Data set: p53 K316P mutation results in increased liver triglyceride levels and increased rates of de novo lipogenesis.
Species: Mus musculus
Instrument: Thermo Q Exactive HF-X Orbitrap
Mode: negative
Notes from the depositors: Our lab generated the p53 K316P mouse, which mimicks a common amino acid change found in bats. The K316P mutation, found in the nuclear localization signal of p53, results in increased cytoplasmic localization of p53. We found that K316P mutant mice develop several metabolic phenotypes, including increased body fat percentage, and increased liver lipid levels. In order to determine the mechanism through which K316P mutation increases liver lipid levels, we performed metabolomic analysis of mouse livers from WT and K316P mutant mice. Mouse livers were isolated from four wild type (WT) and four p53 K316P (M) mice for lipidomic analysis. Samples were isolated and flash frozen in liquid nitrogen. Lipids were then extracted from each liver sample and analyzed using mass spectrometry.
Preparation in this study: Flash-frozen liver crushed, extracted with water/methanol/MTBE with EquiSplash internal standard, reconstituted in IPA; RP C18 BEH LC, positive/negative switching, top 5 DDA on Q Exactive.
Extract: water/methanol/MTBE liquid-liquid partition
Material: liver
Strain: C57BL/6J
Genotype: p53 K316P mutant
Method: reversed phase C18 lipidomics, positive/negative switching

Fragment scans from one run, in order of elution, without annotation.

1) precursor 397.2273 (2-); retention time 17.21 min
strong, above 30% of base peak:
397.227 96.959
medium, 5-30%:
413.476 376.986 297.776 290.985 264.674 216.048 216.022 149.308 103.272 79.176 60.791

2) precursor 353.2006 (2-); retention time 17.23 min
strong, above 30% of base peak:
353.201 96.959
medium, 5-30%:
266.985 61.003
weak, below 5%:
332.993 293.179 288.492 247.931 208.876 107.598 86.636 81.351

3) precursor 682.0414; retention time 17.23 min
strong, above 30% of base peak:
682.040 453.034 217.223 217.199 213.014
medium, 5-30%:
72.053

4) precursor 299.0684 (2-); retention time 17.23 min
strong, above 30% of base peak:
299.069 278.984 257.022
medium, 5-30%:
302.236 256.993 253.254 238.993 232.984 213.014 61.003
weak, below 5%:
230.986 207.303 204.987 155.830 112.985 108.145 93.873 92.662 75.443 61.990 61.006 57.326

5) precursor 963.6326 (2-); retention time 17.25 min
strong, above 30% of base peak:
849.529 302.191 227.202 210.017
medium, 5-30%:
1557.801 849.016 300.301 179.387 149.849

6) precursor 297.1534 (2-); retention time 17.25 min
strong, above 30% of base peak:
297.153
medium, 5-30%:
256.984 183.012
weak, below 5%:
276.989 263.685 256.027 253.253 253.074 248.996 228.989 184.019 183.138 144.963 122.823 113.084 92.927 66.625 61.012 61.009 53.150

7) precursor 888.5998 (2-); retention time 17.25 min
strong, above 30% of base peak:
227.202
medium, 5-30%:
1348.433 452.893 237.032 210.657 171.236 132.864

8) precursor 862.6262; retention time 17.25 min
strong, above 30% of base peak:
703.024 579.608 330.959 278.195 213.013 152.028 61.003 61.000

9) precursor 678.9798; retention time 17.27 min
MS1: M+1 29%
strong, above 30% of base peak:
166.992
medium, 5-30%:
678.983 314.985 61.011
weak, below 5%:
271.859 61.015

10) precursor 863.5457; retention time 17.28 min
strong, above 30% of base peak:
785.001 756.260 713.522 213.014 61.015 61.012

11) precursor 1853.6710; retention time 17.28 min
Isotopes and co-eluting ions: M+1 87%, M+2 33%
strong, above 30% of base peak:
1202.049 713.638 635.406 539.449 495.462 446.177 302.183 233.145 147.186

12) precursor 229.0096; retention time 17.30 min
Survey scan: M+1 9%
strong, above 30% of base peak:
229.009

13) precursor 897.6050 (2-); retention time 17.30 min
strong, above 30% of base peak:
1001.452 998.301 679.408 227.202 192.962
medium, 5-30%:
244.386 230.821 204.565 182.048 156.176

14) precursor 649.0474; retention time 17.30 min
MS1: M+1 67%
strong, above 30% of base peak:
649.044
medium, 5-30%:
435.024 432.240 72.889 61.003 61.000

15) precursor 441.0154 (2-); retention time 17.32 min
strong, above 30% of base peak:
441.018
medium, 5-30%:
203.147 144.965 144.704 96.959 61.006 61.003
weak, below 5%:
390.178 351.425 163.464 159.807 157.392 92.280 57.855 53.142 51.726

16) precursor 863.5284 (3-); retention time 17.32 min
strong, above 30% of base peak:
435.022 218.914

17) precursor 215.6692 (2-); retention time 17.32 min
strong, above 30% of base peak:
218.910 194.987 166.992 128.995 125.872
medium, 5-30%:
197.118 195.006 165.065 112.602 108.242 76.050

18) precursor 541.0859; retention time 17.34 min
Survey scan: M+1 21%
strong, above 30% of base peak:
497.096 213.014
medium, 5-30%:
195.023
weak, below 5%:
257.003

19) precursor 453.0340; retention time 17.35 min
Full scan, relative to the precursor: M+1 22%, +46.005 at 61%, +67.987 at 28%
strong, above 30% of base peak:
453.034 213.014
medium, 5-30%:
143.010 112.985 104.949

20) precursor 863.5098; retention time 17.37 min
strong, above 30% of base peak:
706.297 521.680 213.015 99.020 61.007

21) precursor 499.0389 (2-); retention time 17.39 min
strong, above 30% of base peak:
453.034 216.888
medium, 5-30%:
501.096 356.279 222.187 213.014 198.070 171.680 109.182 81.455 72.413 64.754 60.732

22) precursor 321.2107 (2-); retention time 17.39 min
strong, above 30% of base peak:
321.210 96.959
medium, 5-30%:
300.993 280.983 254.987 216.886
weak, below 5%:
252.989 182.847 171.429 150.677 60.733 56.954 51.258

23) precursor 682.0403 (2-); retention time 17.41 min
strong, above 30% of base peak:
453.033 216.503 213.014 60.758
medium, 5-30%:
640.736 522.864 372.050 357.408 302.232 124.325 77.934 74.265 51.210

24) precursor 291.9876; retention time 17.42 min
strong, above 30% of base peak:
291.987 228.025
medium, 5-30%:
228.051 61.013

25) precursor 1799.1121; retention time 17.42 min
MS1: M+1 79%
strong, above 30% of base peak:
1799.139 852.946 713.282 359.500 302.242 158.925 158.118

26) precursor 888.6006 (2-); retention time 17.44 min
strong, above 30% of base peak:
888.598 227.201
medium, 5-30%:
816.120 387.477 299.292 195.067 125.249

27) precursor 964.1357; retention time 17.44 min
strong, above 30% of base peak:
217.936 78.958
medium, 5-30%:
261.897 210.018 96.968

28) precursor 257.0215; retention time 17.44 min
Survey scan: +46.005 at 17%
strong, above 30% of base peak:
257.026 213.014
medium, 5-30%:
236.997 216.989 104.036 92.994 61.013 61.010

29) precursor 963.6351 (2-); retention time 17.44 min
strong, above 30% of base peak:
302.191 227.201 215.312 210.017
medium, 5-30%:
1490.432 1289.645 726.926 428.074 421.407 270.705 225.188 148.834

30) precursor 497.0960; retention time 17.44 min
strong, above 30% of base peak:
497.094 213.014
medium, 5-30%:
285.030 231.025 195.025 171.982 58.009

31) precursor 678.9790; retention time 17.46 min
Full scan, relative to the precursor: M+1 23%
strong, above 30% of base peak:
166.992
medium, 5-30%:
678.983 314.988 61.013
weak, below 5%:
148.008 81.918 52.029

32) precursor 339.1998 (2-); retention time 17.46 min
strong, above 30% of base peak:
339.200
medium, 5-30%:
216.642 183.012
weak, below 5%:
318.982 302.232 298.993 290.988 278.986 184.018 115.276 108.820 90.308 77.506 66.965 66.767 64.047 60.746 59.568 59.553

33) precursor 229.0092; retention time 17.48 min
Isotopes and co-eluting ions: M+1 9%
strong, above 30% of base peak:
229.009

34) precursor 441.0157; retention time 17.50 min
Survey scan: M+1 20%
strong, above 30% of base peak:
441.017
medium, 5-30%:
96.959 61.005
weak, below 5%:
52.967 51.022

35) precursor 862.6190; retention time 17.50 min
strong, above 30% of base peak:
817.419 511.294 509.171 481.071 441.265 213.014 61.002
medium, 5-30%:
216.851 134.123 63.964

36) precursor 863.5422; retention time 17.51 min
strong, above 30% of base peak:
609.141 334.670 218.913 213.014 164.958 152.982 146.145 64.896

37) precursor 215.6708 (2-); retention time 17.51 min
strong, above 30% of base peak:
218.919 218.899 194.987 166.992 157.861 128.995 128.327 125.872 105.051 83.817 61.762 60.651 56.234
medium, 5-30%:
141.629

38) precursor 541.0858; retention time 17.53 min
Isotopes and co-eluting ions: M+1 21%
strong, above 30% of base peak:
497.096 213.014
medium, 5-30%:
257.004 217.220 212.992 195.023
weak, below 5%:
390.917 240.090 202.112

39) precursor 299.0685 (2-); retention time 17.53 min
strong, above 30% of base peak:
299.068 278.986 257.021
medium, 5-30%:
302.196 253.255 233.591 232.985 215.579 213.015 60.840
weak, below 5%:
226.925 148.989 83.934 80.248 68.728 64.659 61.340 57.708 57.621

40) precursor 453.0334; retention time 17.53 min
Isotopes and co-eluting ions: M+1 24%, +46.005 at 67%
strong, above 30% of base peak:
453.034 213.014 143.011
medium, 5-30%:
302.237 291.775 263.001 239.011 180.972 131.889 112.984 61.009

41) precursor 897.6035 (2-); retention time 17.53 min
strong, above 30% of base peak:
679.409 670.395 388.510 371.811 227.202 218.955 218.934 209.488

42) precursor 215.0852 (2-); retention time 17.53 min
strong, above 30% of base peak:
218.929 195.006 194.987 166.992 116.995
medium, 5-30%:
236.867 235.313 186.999 114.452 98.945 92.878 84.588 61.196 60.649

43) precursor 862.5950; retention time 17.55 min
strong, above 30% of base peak:
213.014 79.035 61.002

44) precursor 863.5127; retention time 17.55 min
strong, above 30% of base peak:
461.937 339.144 302.239 213.014 61.004
medium, 5-30%:
75.064

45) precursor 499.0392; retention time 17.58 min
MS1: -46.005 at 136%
strong, above 30% of base peak:
453.032 215.285
medium, 5-30%:
442.319 133.482 116.784 100.008 70.627 60.881 60.878 58.612

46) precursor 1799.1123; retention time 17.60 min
strong, above 30% of base peak:
216.502 158.925
medium, 5-30%:
283.163

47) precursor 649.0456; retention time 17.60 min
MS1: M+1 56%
strong, above 30% of base peak:
649.045 61.001
medium, 5-30%:
512.667 435.022 414.951 413.838 176.205 100.026 97.890 53.982

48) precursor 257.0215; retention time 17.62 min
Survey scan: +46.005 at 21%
strong, above 30% of base peak:
213.014
medium, 5-30%:
236.998 216.990 104.968 89.988 61.012

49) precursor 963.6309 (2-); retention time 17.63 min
strong, above 30% of base peak:
849.018 227.201 210.017
medium, 5-30%:
690.400 490.220 225.186 181.592

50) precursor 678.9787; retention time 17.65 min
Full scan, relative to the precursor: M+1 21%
strong, above 30% of base peak:
166.992
medium, 5-30%:
678.979 314.986 61.012
weak, below 5%:
602.492 561.695 561.574

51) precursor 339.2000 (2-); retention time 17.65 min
strong, above 30% of base peak:
339.200
medium, 5-30%:
216.651 183.011
weak, below 5%:
358.183 318.978 311.154 298.996 296.776 282.507 278.987 197.222 195.354 192.331 78.710 60.748 52.358

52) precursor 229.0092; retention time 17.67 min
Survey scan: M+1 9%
strong, above 30% of base peak:
229.009

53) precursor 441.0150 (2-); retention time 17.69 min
strong, above 30% of base peak:
441.016
medium, 5-30%:
215.656 60.827
weak, below 5%:
110.730 102.996 76.341 56.577

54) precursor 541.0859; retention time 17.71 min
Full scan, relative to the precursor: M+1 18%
strong, above 30% of base peak:
497.096 213.014
medium, 5-30%:
218.843 195.024
weak, below 5%:
340.285 218.822

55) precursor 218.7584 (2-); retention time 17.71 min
strong, above 30% of base peak:
215.584 199.001 198.981 170.987
medium, 5-30%:
207.192 195.016 190.992 178.993 169.325 154.993 134.139 132.990 75.201 72.784 60.840 56.907

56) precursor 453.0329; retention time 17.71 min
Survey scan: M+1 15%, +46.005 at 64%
strong, above 30% of base peak:
453.033 213.014
medium, 5-30%:
412.983 239.011 218.949 218.925 143.010 112.985 104.928 66.971

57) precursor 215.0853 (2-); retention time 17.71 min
strong, above 30% of base peak:
218.950 218.927 194.987 166.992 128.995
medium, 5-30%:
195.006 164.995 153.127 135.764 125.872 117.183 84.319 79.735 79.660 70.354 67.309 60.649 60.315 53.654

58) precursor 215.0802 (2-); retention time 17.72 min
strong, above 30% of base peak:
218.926 195.006 194.987 166.992 128.995
medium, 5-30%:
218.949 170.038 157.862 132.124 125.873 84.552 73.528 66.620 60.650 60.359 58.660 57.211 54.008 53.111

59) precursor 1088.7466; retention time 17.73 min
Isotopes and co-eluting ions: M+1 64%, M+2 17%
strong, above 30% of base peak:
1088.741 893.622 302.242 282.182 256.204 197.129 186.124 155.082 143.117
medium, 5-30%:
939.706 883.448 703.521 668.573 360.394 334.406 157.134 144.103 131.057 101.070 92.931

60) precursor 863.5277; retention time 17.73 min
strong, above 30% of base peak:
502.188 363.238 335.068 308.795 302.188 213.014 75.969 61.003
